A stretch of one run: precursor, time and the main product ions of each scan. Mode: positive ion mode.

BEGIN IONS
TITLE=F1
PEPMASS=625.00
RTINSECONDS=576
133.0862 21
177.1121 11
311.2947 17
421.2327 43
427.2093 100
428.2130 24
449.2874 73
450.2912 19
621.4184 93
622.4219 28
END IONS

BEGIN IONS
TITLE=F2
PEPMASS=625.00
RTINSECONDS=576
133.0863 17
321.1437 11
421.2327 50
422.2363 9
427.2092 87
428.2126 21
449.2875 100
450.2912 25
621.4183 39
622.4211 12
END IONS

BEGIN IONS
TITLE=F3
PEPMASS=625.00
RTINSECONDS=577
133.0864 11
321.1439 9
421.2327 43
422.2363 8
427.2092 59
428.2126 14
449.2876 100
450.2911 26
595.3458 7
621.4185 14
END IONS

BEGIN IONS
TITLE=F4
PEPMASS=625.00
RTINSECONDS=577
133.0863 10
321.1441 9
415.2099 6
421.2329 40
422.2362 7
427.2092 47
428.2131 11
449.2873 100
450.2900 19
621.4182 7
END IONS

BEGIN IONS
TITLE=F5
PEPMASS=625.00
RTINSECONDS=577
133.0865 7
321.1440 6
415.2094 6
421.2327 27
422.2365 5
427.2094 31
428.2128 7
449.2878 100
450.2920 20
540.4411 4
END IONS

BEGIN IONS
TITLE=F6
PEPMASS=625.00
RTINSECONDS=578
133.0862 7
321.1440 5
415.2095 6
421.2328 22
427.2093 26
428.2130 6
449.2879 100
450.2904 19
493.3139 9
540.4410 5
END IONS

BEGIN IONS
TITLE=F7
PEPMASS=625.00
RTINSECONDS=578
133.0863 9
415.2093 9
421.2323 21
427.2091 35
428.2125 8
449.2871 100
450.2904 25
493.3135 31
494.3170 9
540.4407 8
END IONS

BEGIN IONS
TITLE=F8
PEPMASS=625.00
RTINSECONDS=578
133.0865 13
360.3628 25
415.2095 12
421.2328 17
427.2094 55
428.2127 13
449.2875 100
450.2912 24
493.3137 98
494.3173 27
END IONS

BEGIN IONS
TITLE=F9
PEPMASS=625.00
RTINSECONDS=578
133.0866 12
268.3001 16
360.3628 45
361.3666 12
427.2093 54
428.2129 13
449.2874 46
450.2909 11
493.3138 100
494.3174 21
END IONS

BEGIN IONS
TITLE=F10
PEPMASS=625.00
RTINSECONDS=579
91.0544 8
133.0865 6
268.3001 13
360.3627 38
361.3663 10
427.2090 36
428.2126 9
449.2871 12
493.3140 100
494.3181 24
END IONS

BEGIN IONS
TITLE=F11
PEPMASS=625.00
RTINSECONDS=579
91.0545 5
133.0864 4
268.3005 9
360.3629 25
361.3663 7
427.2094 25
428.2128 6
493.3135 100
494.3175 25
537.3400 6
END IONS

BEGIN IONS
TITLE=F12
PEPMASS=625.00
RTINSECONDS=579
91.0545 4
133.0863 3
268.3002 6
360.3626 18
361.3662 5
427.2090 21
428.2124 5
493.3138 100
494.3174 23
537.3398 12
END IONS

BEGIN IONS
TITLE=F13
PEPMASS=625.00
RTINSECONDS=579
133.0863 3
268.3003 4
360.3629 12
427.2094 19
428.2127 5
493.3144 100
494.3181 25
495.3233 3
537.3400 24
538.3434 7
END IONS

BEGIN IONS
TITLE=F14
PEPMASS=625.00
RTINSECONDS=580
133.0862 4
360.3626 9
427.2091 19
428.2126 4
432.2688 5
493.3140 100
494.3174 22
495.3213 4
537.3411 30
538.3433 7
END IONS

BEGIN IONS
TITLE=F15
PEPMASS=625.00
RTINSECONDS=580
133.0863 6
360.3631 7
427.2095 19
432.2692 6
493.3142 100
494.3181 24
515.3584 5
537.3407 83
538.3439 18
553.3138 5
END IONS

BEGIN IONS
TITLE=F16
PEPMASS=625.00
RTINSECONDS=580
133.0865 5
427.2097 10
454.2825 5
493.3142 31
494.3176 8
515.3588 5
537.3398 100
538.3447 26
553.3141 6
581.3666 9
END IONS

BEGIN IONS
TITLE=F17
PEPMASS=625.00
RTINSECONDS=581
133.0863 4
427.2091 5
493.3137 12
515.3579 5
537.3402 100
538.3433 27
539.3476 5
553.3134 5
581.3660 16
582.3696 5
END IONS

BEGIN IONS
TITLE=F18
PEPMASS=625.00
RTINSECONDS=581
133.0862 4
427.2094 3
454.2825 4
493.3138 4
515.3583 4
537.3403 100
538.3439 28
553.3135 5
581.3664 16
582.3724 4
END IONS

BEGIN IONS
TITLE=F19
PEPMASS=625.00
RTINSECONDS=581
133.0862 4
277.2169 4
383.2042 5
537.3397 100
538.3430 28
539.3463 5
553.3134 4
581.3658 33
582.3705 10
597.3398 4
END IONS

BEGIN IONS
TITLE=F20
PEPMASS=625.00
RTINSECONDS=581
133.0863 5
277.2168 5
383.2045 12
427.2095 5
537.3398 100
538.3430 25
559.3846 5
581.3661 70
582.3697 20
597.3401 7
END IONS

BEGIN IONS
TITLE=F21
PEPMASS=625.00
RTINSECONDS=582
133.0863 6
277.2167 5
383.2048 19
427.2097 5
537.3394 66
538.3438 17
559.3848 6
581.3661 100
582.3701 32
597.3400 9
END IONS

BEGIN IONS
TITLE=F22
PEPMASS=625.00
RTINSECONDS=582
133.0862 4
327.1417 4
383.2050 20
537.3397 15
538.3434 4
559.3844 5
581.3665 100
582.3699 31
583.3743 5
597.3397 7
END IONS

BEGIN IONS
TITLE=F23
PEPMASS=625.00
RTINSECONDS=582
133.0863 4
327.1418 7
383.2041 36
384.2079 6
537.3400 7
559.3846 4
581.3661 100
582.3697 30
583.3730 6
597.3397 6
END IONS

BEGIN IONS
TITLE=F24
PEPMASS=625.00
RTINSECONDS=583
133.0863 5
277.2170 4
327.1421 10
383.2043 66
384.2070 11
581.3663 100
582.3696 29
583.3727 5
597.3402 5
620.4374 4
END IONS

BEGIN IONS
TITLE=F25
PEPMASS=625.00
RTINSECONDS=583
133.0864 4
267.1210 4
277.2169 4
327.1421 13
383.2047 100
384.2082 19
581.3673 70
582.3700 21
603.4110 3
620.4376 5
END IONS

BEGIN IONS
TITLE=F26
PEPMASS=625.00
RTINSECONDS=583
133.0863 3
267.1208 4
281.1366 3
327.1420 11
383.2048 100
384.2078 18
581.3665 15
582.3698 5
603.4111 3
620.4376 3
END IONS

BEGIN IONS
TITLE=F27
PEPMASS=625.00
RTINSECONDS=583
267.1208 4
281.1365 3
327.1422 9
383.2045 100
384.2078 18
385.2102 2
581.3664 5
620.4380 2
END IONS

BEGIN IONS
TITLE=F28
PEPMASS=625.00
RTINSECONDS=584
267.1210 4
281.1364 2
327.1422 8
383.2047 100
383.4030 2
384.2083 19
385.2114 2
END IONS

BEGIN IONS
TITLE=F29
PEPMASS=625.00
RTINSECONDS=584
267.1208 4
281.1364 2
327.1420 8
383.2044 100
383.4026 2
384.2085 19
385.2104 2
END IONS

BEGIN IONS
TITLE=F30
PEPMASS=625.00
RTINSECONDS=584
267.1207 3
281.1361 2
327.1418 7
383.2046 100
383.4030 3
384.2074 18
385.2106 2
END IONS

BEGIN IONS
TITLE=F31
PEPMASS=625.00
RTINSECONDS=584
267.1209 3
281.1362 2
327.1419 7
383.2048 100
383.4030 2
384.2083 18
385.2115 2
END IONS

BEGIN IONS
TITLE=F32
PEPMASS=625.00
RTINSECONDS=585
267.1205 3
327.1416 7
383.2039 100
383.4022 2
384.2073 18
END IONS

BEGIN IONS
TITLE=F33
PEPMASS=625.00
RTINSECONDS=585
133.0861 2
228.2327 3
267.1207 3
327.1416 6
383.2045 100
384.2078 18
385.2119 2
END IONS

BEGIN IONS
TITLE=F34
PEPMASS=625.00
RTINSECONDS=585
228.2330 4
327.1424 3
383.2039 100
384.2077 18
385.2098 2
END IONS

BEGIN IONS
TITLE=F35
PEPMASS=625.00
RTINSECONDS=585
133.0861 4
177.1124 2
228.2328 9
267.1207 2
277.2166 3
327.1415 5
383.2045 100
384.2076 16
385.2111 2
END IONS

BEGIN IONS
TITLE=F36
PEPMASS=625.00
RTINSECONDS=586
89.0599 3
133.0862 7
177.1124 4
228.2327 14
229.2362 2
277.2167 5
327.1415 4
383.2046 100
384.2086 17
385.2122 2
END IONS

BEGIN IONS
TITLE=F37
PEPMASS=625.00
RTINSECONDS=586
89.0600 11
133.0862 30
177.1123 17
228.2328 52
229.2359 8
277.2166 20
321.2422 8
383.2043 100
384.2076 19
412.2431 8
END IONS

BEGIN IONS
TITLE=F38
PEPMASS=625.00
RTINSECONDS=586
89.0600 22
133.0862 60
177.1122 35
228.2327 74
277.2166 39
321.2421 17
383.2043 100
384.2079 17
412.2431 26
434.2563 23
END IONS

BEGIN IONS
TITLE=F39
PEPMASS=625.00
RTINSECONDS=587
89.0599 36
133.0862 100
177.1125 59
228.2327 83
277.2169 65
383.2043 99
412.2426 63
412.7442 31
434.2558 77
434.7574 37
END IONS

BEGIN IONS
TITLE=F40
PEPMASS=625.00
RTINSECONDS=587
89.0600 29
133.0864 76
177.1122 44
228.2320 34
277.2169 45
383.2039 52
412.2426 58
434.2556 100
434.7570 47
456.2687 47
END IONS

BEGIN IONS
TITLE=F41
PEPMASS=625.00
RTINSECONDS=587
133.0862 47
177.1124 27
277.2173 27
383.2042 30
399.1796 20
412.2429 39
434.2559 100
434.7575 47
456.2689 62
456.7708 29
END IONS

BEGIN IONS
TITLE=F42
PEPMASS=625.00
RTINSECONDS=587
133.0861 36
177.1125 22
383.2043 24
412.2428 24
434.2557 100
434.7569 46
456.2685 86
456.7706 43
478.2816 27
515.2626 22
END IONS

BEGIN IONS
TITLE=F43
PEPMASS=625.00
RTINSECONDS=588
133.0863 26
177.1120 14
383.2039 19
434.2558 81
434.7569 37
456.2687 100
456.7705 48
478.2820 44
478.7842 22
515.2618 21
END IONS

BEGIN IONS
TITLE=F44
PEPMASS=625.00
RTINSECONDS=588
133.0862 20
383.2039 17
434.2554 58
434.7572 28
456.2684 100
456.7705 49
478.2819 61
478.7838 31
500.2952 18
515.2615 21
END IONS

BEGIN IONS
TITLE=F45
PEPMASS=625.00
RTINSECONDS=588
89.0598 17
133.0864 17
434.2569 41
434.7574 19
456.2701 100
456.7718 49
478.2834 83
478.7851 42
500.2965 32
515.2629 18
END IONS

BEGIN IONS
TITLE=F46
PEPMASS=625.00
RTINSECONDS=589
383.2036 18
434.2550 24
456.2685 84
456.7701 41
478.2814 100
478.7838 50
479.2859 16
500.2950 51
500.7966 26
515.2613 24
END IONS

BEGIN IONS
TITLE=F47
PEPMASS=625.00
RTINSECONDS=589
383.2043 20
456.2687 61
456.7707 30
478.2818 100
478.7839 50
479.2855 15
500.2950 72
500.7969 36
515.2618 31
522.3073 26
END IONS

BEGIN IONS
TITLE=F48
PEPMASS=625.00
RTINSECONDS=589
383.2038 24
456.2683 44
456.7710 22
478.2817 99
478.7832 49
500.2949 100
500.7964 49
515.2610 49
522.3084 47
522.8098 23
END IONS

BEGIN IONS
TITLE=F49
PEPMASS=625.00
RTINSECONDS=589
383.2037 28
456.2690 26
478.2819 78
478.7841 39
500.2951 100
500.7968 51
515.2611 70
522.3078 66
522.8093 33
544.3205 26
END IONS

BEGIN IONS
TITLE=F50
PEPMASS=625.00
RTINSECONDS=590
172.1696 65
383.2041 34
411.0938 33
478.2813 50
500.2944 87
500.7967 45
515.2613 100
522.3082 79
522.8095 41
544.3212 38
END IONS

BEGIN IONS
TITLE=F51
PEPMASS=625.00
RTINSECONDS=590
172.1698 100
254.2480 31
371.1624 17
383.2039 21
411.0937 26
500.2944 32
515.2614 66
522.3086 41
522.8100 21
544.3206 27
END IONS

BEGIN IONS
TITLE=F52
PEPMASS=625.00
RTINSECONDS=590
172.1696 100
173.1729 11
254.2480 33
383.2032 10
411.0928 15
500.2943 10
515.2613 34
522.3098 17
544.3205 13
565.3470 10
END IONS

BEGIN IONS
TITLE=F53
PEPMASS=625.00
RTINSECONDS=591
88.0756 7
172.1696 100
173.1731 12
254.2481 32
371.1632 7
411.0936 8
515.2609 18
522.3120 7
565.3467 10
566.3389 6
END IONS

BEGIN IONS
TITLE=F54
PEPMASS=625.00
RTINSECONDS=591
88.0758 6
102.0913 6
172.1696 100
173.1727 11
254.2481 34
255.2516 6
259.1158 6
411.0932 7
515.2614 12
565.3477 9
END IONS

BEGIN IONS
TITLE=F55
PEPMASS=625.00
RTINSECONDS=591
88.0761 7
102.0915 6
172.1699 100
173.1730 11
254.2484 33
255.2516 6
259.1156 5
371.1625 5
515.2617 9
565.3465 8
END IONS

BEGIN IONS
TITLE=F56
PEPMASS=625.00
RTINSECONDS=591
88.0760 7
102.0917 5
172.1698 100
173.1730 11
254.2480 33
255.2514 6
371.1626 7
515.2619 9
565.3466 8
609.3729 7
END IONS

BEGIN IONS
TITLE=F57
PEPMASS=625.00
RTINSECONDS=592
88.0759 6
172.1698 100
173.1728 10
201.0469 6
254.2483 32
371.1628 9
386.3778 6
515.2618 12
565.3475 8
609.3732 13
END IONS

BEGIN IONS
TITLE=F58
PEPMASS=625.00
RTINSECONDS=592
172.1697 100
173.1731 10
254.2483 34
303.1414 10
347.1680 9
371.1624 14
383.2045 8
386.3780 9
515.2615 18
609.3725 26
END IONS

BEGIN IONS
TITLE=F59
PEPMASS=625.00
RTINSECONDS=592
172.1699 100
254.2482 33
278.2476 15
303.1414 21
347.1679 16
371.1623 28
383.2041 15
515.2611 30
609.3738 53
610.3754 16
END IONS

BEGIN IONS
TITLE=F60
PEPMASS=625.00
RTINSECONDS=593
172.1700 100
201.0464 35
254.2488 33
278.2478 34
303.1413 36
347.1682 31
371.1631 61
383.2047 31
515.2614 58
609.3734 100
END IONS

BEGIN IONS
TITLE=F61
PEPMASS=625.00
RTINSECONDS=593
172.1698 55
201.0466 38
278.2480 51
303.1422 40
355.2463 36
371.1632 85
383.2051 41
515.2617 59
538.4256 43
609.3732 100
END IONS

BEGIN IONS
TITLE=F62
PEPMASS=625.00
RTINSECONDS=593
201.0469 51
278.2471 60
279.0934 48
371.1626 100
383.2047 54
498.4305 50
515.2631 53
516.4412 77
538.4247 63
609.3727 77
END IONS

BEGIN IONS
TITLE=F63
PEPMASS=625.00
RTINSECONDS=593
201.0465 41
278.2477 52
279.0945 45
290.2479 38
371.1627 82
383.2043 42
498.4306 61
516.4406 100
538.4250 46
609.3724 38
END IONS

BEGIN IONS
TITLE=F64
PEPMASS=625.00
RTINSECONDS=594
201.0467 38
278.2479 47
279.0936 36
290.2477 35
371.1623 69
383.2037 33
475.3066 40
497.2734 33
498.4307 56
516.4409 100
END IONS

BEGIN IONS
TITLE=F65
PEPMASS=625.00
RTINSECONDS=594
201.0470 45
278.2480 55
279.0928 44
290.2478 46
371.1629 78
383.2048 39
475.3045 41
497.2743 38
498.4306 61
516.4404 100
END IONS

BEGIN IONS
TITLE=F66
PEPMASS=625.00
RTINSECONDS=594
201.0463 57
278.2478 73
279.0944 58
290.2468 52
327.2512 68
371.1624 100
399.2721 47
475.3048 53
498.4322 54
516.4413 92
END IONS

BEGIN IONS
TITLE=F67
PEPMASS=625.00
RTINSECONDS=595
201.0467 54
228.2329 60
278.2475 73
279.0935 54
290.2473 58
327.2504 100
371.1630 96
399.2712 69
475.3050 57
497.3154 51
END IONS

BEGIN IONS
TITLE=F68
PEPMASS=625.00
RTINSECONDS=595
201.0472 39
228.2322 72
278.2485 53
279.0936 39
290.2474 40
319.2233 40
327.2508 100
371.1622 57
399.2720 71
475.3047 36
END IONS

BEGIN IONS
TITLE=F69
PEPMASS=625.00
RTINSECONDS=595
201.0467 30
228.2324 85
278.2478 45
279.0936 31
290.2481 34
319.2242 31
327.2506 100
371.1622 48
399.2711 62
475.3056 31
END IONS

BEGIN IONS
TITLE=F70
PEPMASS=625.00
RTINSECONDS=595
201.0467 29
228.2324 99
278.2477 38
279.0938 31
290.2484 32
324.3262 31
327.2508 100
371.1635 46
399.2716 61
589.3149 31
END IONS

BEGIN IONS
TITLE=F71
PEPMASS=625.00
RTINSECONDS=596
228.2323 99
278.2479 38
290.2473 29
319.2231 33
324.3262 49
327.2505 100
371.1632 47
399.2716 47
409.2658 30
589.3129 31
END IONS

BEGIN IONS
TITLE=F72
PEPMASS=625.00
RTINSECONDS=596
201.0460 31
228.2322 97
278.2473 39
290.2480 34
319.2229 36
324.3260 61
327.2503 100
371.1623 54
399.2712 37
409.2652 32
END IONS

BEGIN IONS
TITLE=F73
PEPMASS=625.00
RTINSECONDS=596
105.0701 45
228.2322 99
278.2481 57
290.2480 42
319.2240 49
324.3266 81
327.2505 100
371.1628 88
409.2659 47
603.4077 45
END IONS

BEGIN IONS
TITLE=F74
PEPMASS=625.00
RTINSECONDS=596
105.0701 54
228.2325 57
278.2488 56
324.3260 52
327.2509 69
371.1625 100
409.2653 43
443.2981 46
504.2691 45
526.2809 45
END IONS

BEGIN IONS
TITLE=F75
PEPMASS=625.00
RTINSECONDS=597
105.0702 59
278.2477 39
324.3265 35
327.2512 40
339.1586 39
371.1626 100
443.2978 53
504.2686 47
526.2820 59
548.2957 45
END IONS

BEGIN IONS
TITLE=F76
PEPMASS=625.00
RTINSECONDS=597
105.0702 57
339.1585 45
365.1455 33
371.1629 100
443.2975 54
504.2697 41
526.2820 57
548.2950 52
548.7962 33
570.3079 40
END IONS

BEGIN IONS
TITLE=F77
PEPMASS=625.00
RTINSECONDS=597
105.0702 60
339.1583 46
365.1469 35
371.1628 100
443.2973 49
526.2823 52
548.2946 55
548.7975 37
570.3086 50
592.3206 35
END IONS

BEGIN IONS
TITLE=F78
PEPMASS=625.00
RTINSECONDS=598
105.0700 56
339.1581 49
365.1453 36
371.1626 100
371.2760 45
443.2982 45
526.2817 39
548.2952 55
570.3084 55
592.3220 46
END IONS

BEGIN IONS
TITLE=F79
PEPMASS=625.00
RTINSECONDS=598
105.0703 55
339.1586 49
365.1459 37
371.1628 100
371.2763 56
443.2983 33
548.2947 42
570.3079 52
592.3204 48
614.3342 44
END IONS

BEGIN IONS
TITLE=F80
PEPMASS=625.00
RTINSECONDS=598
105.0701 50
324.3263 64
339.1583 45
365.1455 36
371.1627 100
371.2757 70
487.3237 31
570.3078 42
592.3214 45
614.3343 42
END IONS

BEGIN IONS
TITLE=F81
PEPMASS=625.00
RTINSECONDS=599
105.0700 45
324.3263 100
339.1584 37
365.1459 34
371.1628 92
371.2759 70
487.3236 38
570.3080 30
592.3212 34
614.3332 32
END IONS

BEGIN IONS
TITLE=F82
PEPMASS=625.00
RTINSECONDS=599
105.0702 32
324.3262 100
325.3297 22
339.1587 23
365.1456 24
371.1626 63
371.2764 43
487.3244 30
529.3648 21
614.3344 18
END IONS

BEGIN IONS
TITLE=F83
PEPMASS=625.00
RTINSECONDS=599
105.0701 31
324.3263 100
325.3296 22
365.1463 19
371.1629 53
371.2758 30
487.3242 25
526.2817 18
529.3641 20
540.4412 20
END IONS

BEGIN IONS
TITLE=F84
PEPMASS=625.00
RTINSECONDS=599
105.0702 39
324.3265 100
365.1457 22
371.1633 57
487.3250 22
504.2696 27
526.2825 31
531.3514 26
540.4413 22
548.2952 26
END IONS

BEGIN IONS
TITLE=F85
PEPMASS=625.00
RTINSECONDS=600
105.0703 68
324.3265 100
371.1629 72
504.2690 44
526.2819 53
531.3507 48
548.2957 53
548.7975 33
570.3088 44
592.3220 32
END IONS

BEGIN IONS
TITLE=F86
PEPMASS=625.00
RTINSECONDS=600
105.0701 100
324.3266 77
371.1628 85
415.3031 57
526.2819 77
531.3510 62
548.2954 87
548.7967 53
570.3083 78
592.3214 62
END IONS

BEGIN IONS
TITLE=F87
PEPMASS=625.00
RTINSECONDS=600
105.0701 100
371.1631 76
415.3033 63
526.2822 72
531.3507 57
548.2957 91
570.3089 90
570.8101 58
592.3222 79
614.3347 58
END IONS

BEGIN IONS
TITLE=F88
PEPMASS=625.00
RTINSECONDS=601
105.0704 100
371.1632 67
415.3033 62
526.2819 56
548.2957 84
570.3087 94
575.3770 56
592.3213 84
592.8232 56
614.3350 71
END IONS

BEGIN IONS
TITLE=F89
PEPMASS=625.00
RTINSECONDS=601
105.0702 99
371.1628 67
415.3027 62
548.2949 74
570.3081 96
575.3764 73
592.3215 100
592.8232 65
614.3340 89
614.8356 61
END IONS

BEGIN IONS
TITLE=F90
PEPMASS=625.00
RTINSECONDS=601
105.0702 96
371.1628 72
548.2955 59
570.3080 87
575.3767 84
592.3214 100
592.8237 68
614.3345 99
614.8361 66
619.4030 59
END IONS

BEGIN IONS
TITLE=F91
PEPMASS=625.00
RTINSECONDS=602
105.0701 91
227.2005 47
371.1625 83
570.3078 70
575.3765 83
592.3210 89
592.8228 56
614.3338 100
614.8356 65
619.4019 92
END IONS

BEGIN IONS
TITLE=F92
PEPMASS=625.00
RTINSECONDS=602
105.0701 58
227.2007 47
371.1630 71
459.3294 51
570.3087 38
575.3761 53
592.3214 55
614.3345 66
614.8358 42
619.4027 100
END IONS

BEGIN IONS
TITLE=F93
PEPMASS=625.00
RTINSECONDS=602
105.0702 36
227.2010 49
371.1629 68
459.3290 64
575.3770 33
592.3210 29
614.3340 39
614.8365 27
619.4030 100
620.4059 31
END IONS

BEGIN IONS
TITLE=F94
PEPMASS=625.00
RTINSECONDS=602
105.0701 27
227.2010 61
365.1460 28
371.1629 78
443.2076 18
459.3294 80
575.3767 19
614.3342 25
619.4030 100
620.4059 30
END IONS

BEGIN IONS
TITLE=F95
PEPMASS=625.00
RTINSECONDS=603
227.2012 78
365.1460 36
371.1630 100
443.2084 36
459.3295 95
460.3332 21
483.3680 26
503.3551 32
619.4033 92
620.4074 27
END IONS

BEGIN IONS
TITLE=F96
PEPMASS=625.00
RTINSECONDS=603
227.2009 74
341.2660 22
365.1462 34
371.1627 100
443.2089 48
459.3291 73
483.3682 27
503.3552 49
551.2826 19
619.4025 54
END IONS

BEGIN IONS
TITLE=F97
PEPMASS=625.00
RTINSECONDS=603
227.2009 68
341.2662 27
365.1458 34
371.1628 100
443.2080 59
459.3291 49
483.3683 22
503.3554 71
551.2821 21
619.4023 27
END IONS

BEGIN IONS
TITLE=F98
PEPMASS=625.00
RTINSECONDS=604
227.2008 59
341.2668 32
365.1458 34
371.1629 100
443.2084 73
459.3290 32
503.3556 86
504.3533 24
527.2620 24
551.2817 22
END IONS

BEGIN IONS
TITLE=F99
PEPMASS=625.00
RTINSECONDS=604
227.2010 53
341.2664 36
365.1462 34
371.1630 100
443.2075 77
503.3558 84
504.3576 22
527.2623 35
547.3810 34
551.2825 22
END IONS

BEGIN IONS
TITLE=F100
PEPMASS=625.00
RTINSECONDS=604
227.2011 47
278.2482 21
341.2665 40
365.1460 36
371.1629 100
443.2076 83
503.3557 78
527.2620 46
547.3809 52
551.2838 23
END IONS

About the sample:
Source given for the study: cover crops
Study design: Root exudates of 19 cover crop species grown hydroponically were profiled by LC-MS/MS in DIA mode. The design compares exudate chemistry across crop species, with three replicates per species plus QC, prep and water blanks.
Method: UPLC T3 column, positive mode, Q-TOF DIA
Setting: hydroponic
Material: root exudate
Data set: CoverCrop RootExudates LCMS/MS DIA
Accession: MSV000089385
